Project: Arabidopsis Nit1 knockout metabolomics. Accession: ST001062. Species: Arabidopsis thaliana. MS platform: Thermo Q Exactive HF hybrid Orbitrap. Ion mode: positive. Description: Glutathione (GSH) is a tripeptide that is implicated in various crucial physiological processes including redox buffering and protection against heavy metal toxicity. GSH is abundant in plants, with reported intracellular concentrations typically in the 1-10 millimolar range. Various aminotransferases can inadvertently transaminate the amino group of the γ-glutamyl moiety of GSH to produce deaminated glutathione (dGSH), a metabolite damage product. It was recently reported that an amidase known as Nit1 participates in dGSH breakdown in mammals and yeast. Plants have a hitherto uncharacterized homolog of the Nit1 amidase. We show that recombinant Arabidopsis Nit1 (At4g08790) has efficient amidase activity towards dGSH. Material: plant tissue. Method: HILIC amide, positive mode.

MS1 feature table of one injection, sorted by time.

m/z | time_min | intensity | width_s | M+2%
129.139 | 6.73 | 2.4e6 | 6 | -
84.045 | 6.73 | 1.3e6 | 8 | -
124.923 | 6.74 | 1.9e6 | 1 | -
114.091 | 6.74 | 8.3e6 | 3 | -
205.097 | 6.74 | 6.8e6 | 3 | -
169.074 | 6.74 | 3.5e6 | 3 | 8
188.071 | 6.74 | 2.7e6 | 3 | -
603.204 | 6.74 | 1.5e6 | 3 | -
396.150 | 6.74 | 1.1e6 | 3 | -
281.009 | 6.75 | 1.3e6 | 2 | -
241.998 | 6.76 | 8.9e6 | 2 | 14
74.097 | 6.76 | 2.9e6 | 2 | -
506.206 | 6.76 | 1.4e6 | 2 | -
325.960 | 6.76 | 1.4e6 | 3 | -
409.921 | 6.76 | 1.1e6 | 2 | -
103.054 | 6.76 | 1.1e6 | 3 | -
114.092 | 6.77 | 2.9e6 | 3 | -
380.218 | 6.77 | 1.8e6 | 2 | -
581.164 | 6.78 | 1.6e6 | 2 | 10
560.234 | 6.78 | 1.5e6 | 2 | -
273.049 | 6.79 | 1.1e6 | 3 | -
76.076 | 6.80 | 1.8e6 | 2 | -
88.076 | 6.80 | 4.3e6 | 9 | -
76.076 | 6.80 | 1.3e6 | 1 | -
137.063 | 6.81 | 3.5e6 | 3 | 5
299.116 | 6.81 | 3.3e6 | 3 | 3
123.928 | 6.81 | 1.2e6 | 3 | -
163.090 | 6.82 | 5.1e6 | 2 | 4
443.095 | 6.83 | 1.3e6 | 3 | -
240.082 | 6.84 | 1.2e6 | 18 | -
201.046 | 6.84 | 1.1e6 | 3 | -
122.919 | 6.84 | 1.0e6 | 3 | -
123.928 | 6.85 | 1.6e6 | 2 | -
208.014 | 6.88 | 5.6e6 | 3 | 14
182.058 | 6.88 | 3.2e6 | 3 | 9
86.097 | 6.88 | 2.7e6 | 3 | -
144.102 | 6.88 | 2.3e6 | 4 | -
123.928 | 6.88 | 2.0e6 | 2 | -
400.146 | 6.88 | 1.9e6 | 2 | 11
291.975 | 6.88 | 1.2e6 | 3 | -
556.015 | 6.88 | 5.1e6 | 3 | 25
242.061 | 6.88 | 2.3e6 | 3 | 9
518.059 | 6.88 | 2.0e6 | 3 | 21
238.093 | 6.88 | 1.4e6 | 3 | -
438.102 | 6.88 | 1.1e6 | 3 | -
253.049 | 6.91 | 2.0e6 | 14 | -
307.079 | 6.92 | 7.6e6 | 2 | 5
123.928 | 6.92 | 2.2e6 | 3 | -
122.920 | 6.93 | 1.7e6 | 5 | -
229.066 | 6.94 | 1.5e6 | 3 | -
201.089 | 6.94 | 1.2e6 | 17 | -
254.043 | 6.94 | 2.0e6 | 11 | -
234.126 | 6.94 | 1.7e6 | 16 | -
122.919 | 6.94 | 1.6e6 | 8 | -
626.693 | 6.97 | 5.3e6 | 5 | 59
196.181 | 6.97 | 3.3e6 | 2 | -
710.655 | 6.97 | 2.8e6 | 4 | 80
462.766 | 6.97 | 1.9e6 | 4 | -
546.728 | 6.97 | 1.6e6 | 5 | -
79.990 | 6.97 | 1.5e6 | 13 | -
294.843 | 6.98 | 4.3e6 | 9 | -
210.882 | 6.98 | 1.7e6 | 9 | -
126.921 | 6.98 | 1.5e6 | 10 | -
72.710 | 6.98 | 1.4e6 | 9 | -
794.616 | 6.98 | 2.3e6 | 4 | 75
878.577 | 6.98 | 1.4e6 | 4 | 88
184.020 | 7.00 | 1.8e6 | 17 | -
119.090 | 7.01 | 4.1e6 | 1 | -
245.098 | 7.01 | 1.4e6 | 3 | -
188.051 | 7.02 | 4.8e6 | 3 | -
164.092 | 7.02 | 1.1e6 | 3 | -
88.076 | 7.03 | 6.4e6 | 2 | -
74.097 | 7.03 | 4.3e6 | 4 | -
282.178 | 7.03 | 4.1e6 | 2 | -
273.121 | 7.03 | 1.9e6 | 2 | -
130.086 | 7.03 | 1.8e6 | 4 | -
266.223 | 7.03 | 1.1e6 | 2 | -
222.197 | 7.04 | 2.9e6 | 2 | -
126.137 | 7.04 | 2.4e6 | 3 | -
291.234 | 7.04 | 2.4e6 | 2 | -
128.140 | 7.04 | 1.1e6 | 3 | -
208.014 | 7.06 | 5.3e6 | 2 | 13
133.105 | 7.06 | 4.3e6 | 3 | -
441.179 | 7.06 | 1.5e6 | 3 | -
146.064 | 7.07 | 7.4e6 | 9 | -
118.065 | 7.07 | 1.4e6 | 7 | -
130.086 | 7.08 | 1.5e6 | 2 | -
277.158 | 7.09 | 1.3e6 | 2 | -
88.076 | 7.10 | 7.2e6 | 10 | -
332.134 | 7.10 | 3.5e6 | 4 | -
392.075 | 7.10 | 2.2e6 | 3 | 6
290.064 | 7.10 | 1.3e6 | 3 | 6
354.119 | 7.11 | 6.1e6 | 3 | 3
207.065 | 7.11 | 1.3e6 | 3 | -
194.118 | 7.11 | 1.3e6 | 3 | -
321.095 | 7.12 | 5.8e6 | 3 | 6
440.177 | 7.12 | 2.3e6 | 3 | -
461.106 | 7.12 | 1.9e6 | 3 | 6
131.129 | 7.12 | 1.8e6 | 14 | -
129.121 | 7.12 | 1.1e6 | 1 | -
